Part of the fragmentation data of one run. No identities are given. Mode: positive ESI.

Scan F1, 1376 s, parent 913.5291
	645.5361 [1000]
	828.5211 [495]
	769.5551 [440]
	146.9700 [180]
	623.5301 [102]
	183.8390 [60]
	502.5030 [60]
	829.0570 [56]
	337.2770 [44]
	181.0300 [32]
	768.3650 [31]
	524.1620 [31]
	339.2510 [30]
	607.1860 [29]
	517.9160 [29]
	469.0881 [26]
	857.2710 [24]
	361.1260 [21]

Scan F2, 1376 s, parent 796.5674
	184.0450 [1000]
	613.5820 [218]
	737.4890 [200]
	185.0310 [153]
	86.1090 [118]
	185.9790 [99]
	164.9241 [72]
	162.9490 [67]
	147.0620 [42]
	672.2800 [25]
	187.0181 [21]

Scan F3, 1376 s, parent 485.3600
	429.2910 [1000]
	373.0830 [300]
	202.0680 [158]
	184.2140 [141]
	102.0731 [111]
	218.9620 [111]
	123.0941 [89]
	284.1900 [82]
	337.0060 [72]
	165.1411 [64]
	317.0691 [61]
	384.8160 [60]
	428.8660 [56]
	285.2851 [52]
	254.8751 [51]
	385.3040 [48]
	467.3950 [47]
	269.2260 [42]
	80.9340 [37]
	439.3280 [37]
	230.0351 [36]
	268.7430 [31]
	402.8371 [31]
	419.1551 [31]
	457.3270 [31]
	409.9781 [31]
	340.9020 [29]
	341.3050 [28]
	345.2950 [28]
	142.0821 [28]
	438.8960 [28]
	284.8740 [27]
	133.1081 [27]
	270.9320 [24]
	192.2130 [24]
	89.0291 [23]

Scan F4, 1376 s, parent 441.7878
	372.0460 [1000]
	334.7980 [870]
	123.1080 [814]
	399.8750 [680]
	355.8870 [574]
	99.0020 [543]
	202.0820 [518]
	215.9320 [454]
	385.2820 [292]
	109.0050 [249]
	403.7161 [235]
	84.0441 [234]
	184.0790 [233]
	234.1931 [180]
	427.7541 [173]
	81.0720 [172]
	356.6931 [144]
	353.4090 [143]
	340.3460 [132]
	250.0830 [125]
	236.9110 [118]
	241.9360 [111]
	161.9390 [109]
	158.8070 [91]
	406.6560 [78]
	323.9380 [77]
	335.3460 [76]
	66.9340 [74]
	392.1170 [74]
	335.7561 [71]
	352.1970 [69]
	110.0780 [69]
	324.7390 [68]
	375.7990 [68]
	358.9910 [67]
	283.9520 [67]

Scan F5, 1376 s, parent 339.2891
	56.9410 [1000]
	68.9751 [817]
	83.0430 [769]
	97.0500 [746]
	111.1030 [573]
	322.3700 [489]
	71.1040 [481]
	95.0640 [435]
	109.0090 [431]
	283.0910 [412]
	135.0401 [405]
	304.2920 [380]
	121.0551 [321]
	125.0900 [288]
	54.9580 [278]
	123.1060 [232]
	66.9600 [220]
	149.0500 [202]
	98.0130 [189]
	321.2650 [181]
	69.9700 [163]
	96.0961 [156]
	122.0780 [134]
	107.1451 [133]
	163.1270 [123]
	57.9820 [123]
	72.0940 [121]
	153.0501 [120]
	101.1280 [114]
	128.0100 [113]
	93.0620 [108]
	73.0200 [104]
	126.1080 [102]
	112.0191 [99]
	192.2251 [97]
	213.0391 [95]

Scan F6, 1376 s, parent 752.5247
	184.0500 [1000]
	569.5181 [855]
	693.4761 [475]
	146.9530 [392]
	547.4590 [349]
	465.2760 [25]
	95.0580 [23]
	71.0480 [21]

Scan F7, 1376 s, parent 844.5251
	184.0750 [1000]
	786.5060 [704]
	162.9020 [598]
	662.3661 [211]
	337.3990 [77]
	756.6820 [60]
	185.0800 [52]
	543.4510 [46]
	503.1950 [46]
	264.2371 [44]
	577.5990 [41]
	104.1370 [41]
	473.2000 [40]
	273.2000 [38]
	760.6161 [37]
	442.9661 [35]
	612.5120 [35]
	785.2590 [34]
	87.0890 [33]
	153.0620 [33]
	799.5780 [33]
	624.5530 [31]
	109.0211 [28]
	515.0381 [28]
	147.0661 [27]
	615.4100 [26]
	551.1430 [25]
	744.8710 [25]
	346.9880 [24]
	310.2201 [24]
	571.5610 [23]
	155.0740 [23]
	341.8590 [23]
	577.9630 [22]
	363.9900 [22]
	575.5010 [21]

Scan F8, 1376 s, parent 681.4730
	119.0471 [1000]
	120.1031 [431]
	184.1160 [162]
	121.0871 [50]
	627.5721 [37]
	91.1120 [28]
	133.1631 [28]

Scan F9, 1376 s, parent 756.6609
	494.3550 [1000]
	573.5200 [464]
	502.3630 [447]
	476.3510 [402]
	104.8940 [295]
	520.3571 [142]
	185.8830 [101]
	311.3150 [64]
	443.2751 [43]
	100.8770 [42]
	417.2631 [35]
	237.2420 [34]
	143.8550 [29]
	114.0420 [28]
	142.1760 [26]
	118.8550 [26]
	337.3281 [26]
	72.1040 [22]
	119.8540 [22]
	101.9010 [21]
	103.8500 [20]

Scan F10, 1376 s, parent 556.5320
	500.4850 [1000]
	95.0590 [643]
	258.3240 [528]
	225.1270 [401]
	71.0411 [393]
	97.1031 [390]
	109.1380 [379]
	444.2890 [357]
	85.1090 [350]
	69.0310 [330]
	81.0260 [315]
	135.0750 [302]
	121.0800 [288]
	83.0971 [251]
	240.2880 [226]
	443.3420 [156]
	111.0570 [152]
	314.3611 [142]
	125.0740 [134]
	499.3300 [133]
	66.9421 [124]
	144.1760 [119]
	149.1871 [116]
	89.0680 [115]
	133.0860 [115]
	139.0431 [87]
	137.0651 [85]
	150.9460 [72]
	153.0630 [71]
	72.9900 [70]
	93.1080 [69]
	70.0301 [65]
	86.0401 [61]
	388.1660 [59]
	500.0441 [55]
	87.0600 [54]

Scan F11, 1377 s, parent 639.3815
	527.3010 [1000]
	471.2271 [877]
	583.3961 [825]
	363.1971 [549]
	307.0900 [213]
	415.2170 [133]
	419.2030 [116]
	471.7841 [30]
	584.0341 [23]
	251.0840 [23]
	475.3740 [23]
	515.4070 [21]

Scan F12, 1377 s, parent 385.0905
	225.0620 [1000]
	239.0220 [399]
	356.7940 [381]
	221.0930 [375]
	299.0840 [210]
	295.1470 [178]
	148.9880 [175]
	99.0760 [175]
	227.0380 [169]
	167.0090 [156]
	73.0490 [153]
	91.0840 [138]
	102.1221 [65]
	243.9760 [59]
	313.0940 [55]
	281.0370 [48]
	123.0991 [42]
	202.0930 [40]
	81.0030 [30]
	55.0220 [29]
	159.9380 [29]
	56.9821 [26]
	228.9720 [25]
	119.1200 [24]
	111.0541 [22]
	367.2371 [22]
	97.0431 [21]
	285.2910 [21]
	223.1071 [20]

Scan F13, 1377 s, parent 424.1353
	368.2050 [1000]
	98.9530 [553]
	367.1030 [149]
	352.1350 [92]
	56.9790 [85]
	348.0461 [63]
	133.1310 [50]
	85.0761 [46]
	353.6951 [43]
	291.0150 [43]
	368.7991 [41]
	364.2840 [39]
	239.1650 [38]
	89.0490 [37]
	378.0751 [36]
	101.0021 [32]
	356.7001 [27]
	301.0630 [26]
	165.0931 [26]
	71.0700 [23]
	113.9820 [23]
	407.3530 [22]
	366.7500 [22]
	95.0651 [21]
	157.1180 [21]
	382.2680 [21]

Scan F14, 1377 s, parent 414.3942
	113.0620 [1000]
	308.3651 [620]
	67.0630 [609]
	85.1060 [473]
	95.0100 [398]
	131.0611 [212]
	71.0730 [204]
	57.0281 [146]
	81.0260 [103]
	102.0620 [100]
	127.1451 [81]
	150.0830 [81]
	119.0291 [59]
	145.1610 [58]
	203.1790 [57]
	110.9341 [50]
	123.1461 [48]
	129.0540 [46]
	84.0771 [45]
	164.8950 [42]
	83.0360 [41]
	271.1140 [38]
	149.0891 [36]
	397.3950 [35]
	302.1360 [35]
	99.0550 [33]
	120.9771 [28]
	151.0411 [27]
	124.0010 [27]
	69.0380 [25]
	337.1790 [24]
	88.0930 [24]
	268.0350 [24]
	101.1270 [22]
	378.3980 [22]
	307.9450 [22]

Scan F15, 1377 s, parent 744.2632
	354.9880 [1000]
	358.9741 [652]
	429.1270 [640]
	620.6281 [477]
	184.0920 [393]
	538.9900 [299]
	298.9980 [285]
	285.0210 [230]
	511.8071 [186]
	73.0431 [126]
	224.9951 [123]
	496.8650 [114]
	427.9011 [109]
	341.1550 [109]
	490.1431 [106]
	146.8550 [94]
	555.4830 [90]
	370.9890 [90]
	454.6910 [88]
	412.7140 [86]
	185.1291 [78]
	483.8200 [76]
	149.1210 [75]
	90.9940 [73]
	221.1311 [64]
	525.8410 [62]
	455.0110 [62]
	371.3060 [59]
	400.7761 [57]
	295.1920 [52]
	223.1470 [50]
	166.8390 [49]
	308.2960 [46]
	239.0471 [44]
	534.0490 [43]
	340.7490 [42]

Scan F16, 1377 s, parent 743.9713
	356.0391 [1000]
	355.0500 [745]
	539.9651 [735]
	621.9080 [521]
	512.8311 [501]
	360.0500 [467]
	72.9790 [456]
	430.1090 [382]
	358.8710 [340]
	359.1910 [338]
	428.9620 [319]
	285.0070 [239]
	540.3570 [203]
	413.7191 [202]
	511.9111 [192]
	300.1121 [185]
	299.0550 [182]
	342.0620 [179]
	372.0381 [177]
	356.6711 [167]
	526.9680 [161]
	455.5270 [161]
	470.7560 [155]
	286.2310 [150]
	184.0591 [145]
	429.7500 [125]
	240.1960 [122]
	497.9110 [121]
	427.8671 [119]
	412.7040 [118]
	539.0310 [117]
	512.4420 [115]
	226.1661 [114]
	224.8111 [107]
	455.9120 [99]
	400.8740 [95]

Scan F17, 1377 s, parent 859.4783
	184.0240 [1000]
	599.5630 [265]
	502.4250 [256]
	313.3430 [177]
	86.0651 [153]
	185.1631 [141]
	283.0171 [138]
	476.3221 [107]
	813.4440 [70]
	285.9590 [61]
	286.8670 [59]
	477.3481 [51]
	241.9430 [47]
	577.3721 [43]
	243.1081 [40]
	284.1200 [34]
	284.9890 [34]
	343.2761 [31]
	95.0450 [31]
	184.8571 [30]
	283.8190 [30]
	503.3510 [28]
	185.9700 [26]
	521.3760 [25]
	495.2290 [23]
	673.6230 [22]
	551.2420 [21]
	222.0141 [21]
	122.9710 [20]

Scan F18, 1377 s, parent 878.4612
	306.0171 [1000]
	695.5361 [407]
	601.5590 [330]
	878.4611 [170]
	183.8250 [104]
	146.9560 [89]
	104.1060 [88]
	184.1700 [85]
	609.5580 [68]
	819.6720 [68]
	109.0380 [61]
	86.0770 [50]
	600.7001 [46]
	573.4120 [41]
	770.5051 [39]
	93.0320 [36]
	80.9361 [33]
	314.3371 [31]
	835.3720 [30]
	319.1340 [27]
	757.4080 [27]
	503.2961 [26]
	733.4581 [26]
	599.6230 [26]
	246.8230 [24]
	624.5900 [23]
	590.7001 [22]
	513.0920 [22]
	601.9760 [22]
	509.3761 [21]
	777.2971 [21]
	224.1890 [20]

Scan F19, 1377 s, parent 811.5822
	184.0730 [1000]
	185.0600 [387]
	186.1030 [312]
	86.1051 [64]
	187.0031 [61]
	628.4171 [36]

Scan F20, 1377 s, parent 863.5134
	596.4930 [1000]
	779.6531 [664]
	720.5340 [465]
	184.0560 [434]
	574.6470 [406]
	146.8990 [339]
	595.4870 [275]
	573.4880 [187]
	86.1111 [179]
	465.0240 [133]
	526.2760 [103]
	367.0060 [78]
	779.2690 [77]
	274.1370 [77]
	434.1800 [73]
	80.9410 [71]
	389.9571 [70]
	721.3110 [70]
	203.1080 [66]
	780.2610 [61]
	719.5320 [60]
	805.8650 [60]
	398.3970 [57]
	719.0801 [56]
	338.0381 [56]
	242.1591 [52]
	342.2851 [50]
	498.2110 [48]
	596.0781 [47]
	361.2050 [47]
	250.1290 [46]
	317.1510 [46]
	94.8970 [43]
	307.0420 [43]
	619.5410 [43]
	193.0261 [43]

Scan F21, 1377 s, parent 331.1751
	99.0191 [1000]
	271.0930 [198]
	229.0090 [141]
	73.0350 [136]
	107.9580 [123]
	81.1050 [106]
	54.9270 [102]
	165.0520 [94]
	161.0800 [92]
	163.0260 [72]
	177.0600 [66]
	275.2400 [66]
	174.9460 [66]
	134.9950 [62]
	56.9691 [61]
	70.9941 [60]
	313.3271 [59]
	91.0610 [58]
	117.0280 [52]
	109.1491 [48]
	87.0310 [48]
	95.0650 [47]
	123.0151 [46]
	149.0290 [45]
	289.0290 [45]
	295.1161 [44]
	257.2450 [42]
	69.0020 [41]
	101.0051 [38]
	191.2370 [37]
	236.9461 [36]
	259.1170 [36]
	133.0180 [33]
	190.9300 [32]
	173.1940 [32]
	213.2720 [31]

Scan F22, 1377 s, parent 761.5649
	184.0950 [1000]
	578.6321 [417]
	186.0680 [374]
	185.0681 [319]
	86.0190 [119]
	187.1460 [110]
	146.9040 [92]
	702.5890 [91]
	579.0870 [49]
	577.6310 [45]
	188.0641 [23]

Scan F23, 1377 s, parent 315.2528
	139.0981 [1000]
	203.0800 [868]
	121.0881 [553]
	149.0060 [464]
	226.1240 [460]
	56.9950 [397]
	91.1111 [345]
	81.0380 [341]
	185.1241 [325]
	71.0201 [304]
	97.0500 [238]
	92.0880 [169]
	93.0870 [168]
	68.9770 [144]
	111.0950 [121]
	159.0700 [115]
	187.1180 [114]
	149.9300 [114]
	225.0510 [101]
	150.9250 [86]
	167.0530 [85]
	55.9460 [80]
	226.8630 [74]
	99.0110 [71]
	109.1220 [70]
	157.0940 [66]
	133.1510 [57]
	123.0920 [56]
	131.0520 [55]
	297.0320 [53]
	83.0810 [52]
	105.0080 [47]
	66.9570 [44]
	173.0830 [43]
	269.0681 [39]
	117.0720 [38]

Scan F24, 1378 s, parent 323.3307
	83.0740 [1000]
	95.1061 [913]
	97.0451 [907]
	69.0140 [733]
	56.9541 [646]
	81.0840 [547]
	123.1251 [439]
	71.0811 [372]
	305.2320 [357]
	55.0690 [301]
	137.0220 [269]
	85.1141 [262]
	66.9551 [233]
	111.1300 [232]
	148.9891 [147]
	125.0951 [142]
	165.0130 [134]
	207.2090 [129]
	58.9270 [121]
	121.0751 [92]
	210.9810 [92]
	163.1060 [89]
	177.1910 [89]
	127.0801 [88]
	101.0041 [84]
	107.0921 [79]
	154.9941 [76]
	305.7170 [75]
	205.0900 [75]
	179.1730 [74]
	217.0021 [72]
	263.1171 [71]
	221.2040 [70]
	151.1390 [60]
	73.0390 [60]
	226.9500 [60]

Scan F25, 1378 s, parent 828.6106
	646.5190 [1000]
	770.5490 [286]
	146.9700 [190]
	645.5870 [123]
	184.0750 [103]
	624.5701 [81]
	337.2810 [25]
	769.5200 [22]
	338.3510 [20]

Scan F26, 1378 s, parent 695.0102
	553.0320 [1000]
	468.8150 [312]
	510.7600 [307]
	525.9950 [291]
	441.8170 [209]
	584.9910 [175]
	384.9860 [173]
	511.0720 [164]
	356.8950 [145]
	583.2860 [143]
	400.7310 [141]
	398.7401 [137]
	483.7390 [131]
	484.7241 [129]
	634.9060 [125]
	426.6910 [110]
	636.7021 [108]
	471.2410 [106]
	184.0940 [91]
	280.9180 [82]
	484.3201 [81]
	413.9640 [77]
	527.3940 [75]
	622.1860 [58]
	658.9131 [57]
	399.9181 [49]
	371.7970 [47]
	297.6880 [46]
	673.0490 [45]
	511.4310 [44]
	677.2480 [41]
	505.4030 [41]
	440.6951 [40]
	202.9611 [40]
	300.8030 [39]
	514.9300 [39]

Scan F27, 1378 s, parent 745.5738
	556.6060 [1000]
	184.0311 [421]
	355.0030 [174]
	360.0461 [118]
	359.1810 [101]
	430.0990 [100]
	356.2090 [92]
	286.2890 [79]
	429.0440 [75]
	225.1871 [74]
	258.2310 [66]
	429.4630 [61]
	284.8170 [57]
	73.0420 [48]
	621.3860 [46]
	498.7580 [42]
	358.8130 [41]
	514.0020 [39]
	146.8120 [38]
	299.2111 [36]
	90.9910 [35]
	355.8150 [34]
	371.0481 [31]
	332.3150 [30]
	540.8770 [30]
	401.1131 [29]
	299.9550 [28]
	187.0970 [25]
	82.9260 [24]
	184.9860 [24]
	342.1520 [22]
	557.4020 [21]
	81.0160 [21]
	285.1570 [21]

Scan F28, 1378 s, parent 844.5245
	184.0510 [1000]
	778.5600 [672]
	787.5560 [643]
	595.4650 [402]
	719.5510 [362]
	663.6670 [280]
	146.9651 [269]
	86.0560 [231]
	225.0441 [122]
	220.8790 [110]
	162.8500 [107]
	185.0171 [71]
	239.0300 [69]
	164.9910 [69]
	573.5391 [63]
	124.8831 [60]
	337.1260 [49]
	551.0270 [48]
	476.0290 [46]
	467.9370 [42]
	786.2560 [42]
	70.9611 [41]
	595.9001 [41]
	690.2151 [39]
	663.3470 [39]
	285.2971 [39]
	282.1890 [39]
	229.1510 [37]
	502.7631 [37]
	800.5740 [36]
	578.5080 [36]
	303.1880 [35]
	295.0190 [35]
	263.2070 [34]
	788.2280 [34]
	87.0610 [32]

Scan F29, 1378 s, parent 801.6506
	184.0280 [1000]
	381.3500 [263]
	382.3300 [252]
	604.5560 [104]
	185.0760 [64]
	86.0320 [54]
	266.3231 [33]
	603.6561 [22]

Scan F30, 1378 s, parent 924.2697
	355.1110 [1000]
	299.1160 [380]
	284.9500 [368]
	359.0470 [341]
	359.3590 [188]
	415.0090 [135]
	371.0250 [131]
	184.0420 [113]
	148.8700 [107]
	429.2540 [93]
	575.2300 [90]
	563.6960 [77]
	788.0590 [72]
	428.9130 [71]
	344.9691 [64]
	444.9980 [61]
	549.8440 [57]
	526.2581 [54]
	226.9910 [53]
	547.7360 [53]
	784.3730 [52]
	821.0910 [51]
	342.8420 [48]
	684.9760 [48]
	507.3090 [47]
	329.9970 [47]
	788.5280 [47]
	470.9621 [46]
	533.4600 [46]
	268.7100 [45]
	494.1210 [45]
	91.0661 [45]
	605.7690 [44]
	619.4590 [41]
	534.7090 [40]
	445.3320 [38]

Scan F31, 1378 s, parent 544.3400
	432.2950 [1000]
	184.0621 [778]
	488.3340 [755]
	104.0790 [309]
	431.3040 [283]
	526.4520 [104]
	487.3481 [89]
	376.2050 [62]
	375.1331 [55]
	264.2620 [35]
	86.0921 [33]
	485.2721 [23]

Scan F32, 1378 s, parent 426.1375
	355.6750 [1000]
	228.9990 [717]
	270.8631 [602]
	370.1610 [452]
	56.9500 [431]
	101.0021 [431]
	356.0260 [431]
	383.7780 [363]
	95.0371 [337]
	71.0300 [306]
	408.4110 [297]
	97.0960 [295]
	355.3030 [239]
	111.1021 [224]
	391.3751 [208]
	202.1170 [204]
	69.0630 [197]
	139.0570 [197]
	99.0920 [196]
	142.1760 [196]
	357.1201 [187]
	409.2310 [174]
	326.3091 [170]
	314.2511 [166]
	117.1350 [159]
	268.1441 [145]
	380.2230 [140]
	123.0360 [134]
	66.9290 [133]
	348.8840 [133]
	59.9591 [132]
	81.9240 [128]
	324.1090 [123]
	293.2870 [121]
	312.7631 [119]
	201.7980 [114]

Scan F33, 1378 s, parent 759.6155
	184.0901 [1000]
	185.0461 [418]
	186.0331 [295]
	759.6201 [75]
	86.1011 [53]
	186.9760 [40]

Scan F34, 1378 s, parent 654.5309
	236.1680 [1000]
	581.2400 [525]
	264.2270 [497]
	637.3370 [252]
	474.4630 [167]
	118.9840 [114]
	525.1770 [94]
	476.5791 [93]
	461.4241 [87]
	492.6690 [76]
	282.3151 [75]
	256.1940 [55]
	223.9370 [50]
	252.2540 [46]
	486.1161 [43]
	254.2370 [39]
	598.6190 [38]
	235.7831 [37]
	610.2421 [35]
	264.7080 [35]
	381.4201 [34]
	184.1790 [30]
	608.5310 [30]
	109.0650 [29]
	555.5920 [28]
	133.1681 [27]
	457.2480 [27]
	68.9880 [27]
	224.7710 [26]
	289.1580 [26]
	518.4141 [26]
	542.3850 [25]
	582.0000 [25]
	147.1700 [24]
	392.1021 [24]
	110.1341 [23]

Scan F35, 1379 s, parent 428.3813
	203.1950 [1000]
	204.1140 [637]
	139.0670 [284]
	185.1561 [240]
	71.0691 [189]
	186.1241 [159]
	140.0760 [135]
	57.0240 [127]
	121.0850 [107]
	122.1180 [65]
	81.0131 [41]
	72.0520 [41]
	97.0761 [34]
	149.1260 [26]
	111.1220 [23]

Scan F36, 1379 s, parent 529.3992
	184.0580 [1000]
	104.0711 [676]
	511.3690 [190]
	86.0200 [43]
	346.3610 [31]
	258.1070 [29]
	102.0650 [28]
	417.2770 [25]
	125.0610 [21]

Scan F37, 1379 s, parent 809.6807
	184.1310 [1000]
	185.0130 [310]
	185.9991 [207]
	809.6810 [45]
	187.0181 [27]
	125.0610 [23]

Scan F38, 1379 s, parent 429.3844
	165.0990 [1000]
	163.0921 [218]
	205.1400 [164]
	191.1281 [126]
	177.1071 [106]
	219.1021 [103]
	57.0161 [84]
	149.0641 [81]
	175.1250 [63]
	359.1080 [62]
	233.1591 [61]
	401.3400 [57]
	201.1911 [50]
	95.1220 [44]
	203.1150 [44]
	247.2390 [40]
	187.1201 [38]
	289.2581 [37]
	303.2411 [37]
	411.3720 [34]
	317.2701 [33]
	275.2120 [31]
	215.2320 [31]
	261.2281 [30]
	204.1770 [29]
	189.1040 [29]
	81.1090 [29]
	83.0960 [29]
	373.2931 [27]
	139.0750 [27]
	69.0600 [25]
	331.2541 [20]

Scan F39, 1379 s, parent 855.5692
	672.5850 [1000]
	184.0560 [480]
	578.6220 [357]
	576.5900 [262]
	146.9761 [245]
	796.5320 [197]
	577.5370 [170]
	650.5861 [153]
	86.0630 [140]
	671.5721 [128]
	95.0870 [61]
	185.2380 [57]
	81.1170 [54]
	184.9380 [48]
	105.1370 [36]
	795.6370 [33]
	124.9620 [31]
	673.3900 [31]
	466.3981 [27]
	797.1411 [27]
	525.4011 [25]
	516.2510 [23]
	502.4390 [22]
	221.2550 [20]

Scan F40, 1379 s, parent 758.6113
	184.1440 [1000]
	184.9960 [366]
	186.0090 [143]
	125.1681 [22]

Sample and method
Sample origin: Homo sapiens
MS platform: Orbitrap Eclipse
Preparation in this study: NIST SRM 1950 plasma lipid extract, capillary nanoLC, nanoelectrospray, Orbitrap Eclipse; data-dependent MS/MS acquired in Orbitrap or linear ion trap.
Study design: Lipidomics of NIST SRM 1950 reference plasma was used to test a capillary LC/nanoelectrospray method on an Orbitrap Tribrid instrument. MS/MS acquisition in the Orbitrap analyzer was compared with acquisition in the quadrupole linear ion trap (QLT), each in triplicate.
Run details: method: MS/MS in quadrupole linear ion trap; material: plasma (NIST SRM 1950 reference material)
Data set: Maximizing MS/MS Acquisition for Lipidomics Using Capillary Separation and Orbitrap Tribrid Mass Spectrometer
